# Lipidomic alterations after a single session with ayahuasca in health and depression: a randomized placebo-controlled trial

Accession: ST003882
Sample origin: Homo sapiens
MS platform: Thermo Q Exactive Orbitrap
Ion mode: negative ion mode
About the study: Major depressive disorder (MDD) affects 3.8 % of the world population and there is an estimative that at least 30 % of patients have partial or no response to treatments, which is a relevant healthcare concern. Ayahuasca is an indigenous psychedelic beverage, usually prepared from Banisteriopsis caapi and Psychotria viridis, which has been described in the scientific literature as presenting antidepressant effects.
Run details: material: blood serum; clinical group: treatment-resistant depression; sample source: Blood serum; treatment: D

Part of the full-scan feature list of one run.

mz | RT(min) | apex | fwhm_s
445.2574 | 5.45 | 1.8e5 | 6
585.5101 | 5.45 | 1.7e5 | 4
510.3288 | 5.45 | 1.6e5 | 8
139.0070 | 5.45 | 1.6e5 | 4
437.2761 | 5.45 | 1.6e5 | 21
613.5407 | 5.45 | 1.4e5 | 3
315.1450 | 5.45 | 1.4e5 | 9
140.9733 | 5.45 | 1.2e5 | 11
453.2882 | 5.45 | 1.2e5 | 12
470.2606 | 5.45 | 1.2e5 | 22
382.0299 | 5.45 | 1.2e5 | 4
329.1606 | 5.45 | 1.1e5 | 46
452.0724 | 5.45 | 1.1e5 | 9
425.0535 | 5.45 | 9.9e4 | 9
229.1081 | 5.45 | 9.2e4 | 11
387.2026 | 5.45 | 8.9e4 | 72
165.0408 | 5.45 | 8.6e4 | 123
301.0776 | 5.45 | 8.4e4 | 24
379.0553 | 5.45 | 8.2e4 | 6
176.9810 | 5.45 | 8.1e4 | 7
377.0582 | 5.46 | 3.8e5 | 10
390.3138 | 5.46 | 3.1e5 | 5
389.0900 | 5.46 | 2.9e5 | 5
326.1880 | 5.46 | 2.4e5 | 10
381.3374 | 5.46 | 1.6e5 | 10
592.2813 | 5.46 | 1.5e5 | 6
382.0127 | 5.46 | 1.4e5 | 24
339.2903 | 5.46 | 1.2e5 | 64
616.3255 | 5.46 | 1.2e5 | 12
539.3451 | 5.46 | 1.2e5 | 9
183.0047 | 5.46 | 1.2e5 | 7
173.0454 | 5.46 | 1.2e5 | 11
227.1289 | 5.46 | 1.1e5 | 8
201.0205 | 5.46 | 1.0e5 | 4
298.1564 | 5.46 | 1.0e5 | 10
403.1971 | 5.46 | 1.0e5 | 5
357.1919 | 5.46 | 9.2e4 | 74
345.1554 | 5.46 | 8.8e4 | 46
255.1239 | 5.46 | 8.3e4 | 18
283.1553 | 5.46 | 8.1e4 | 10
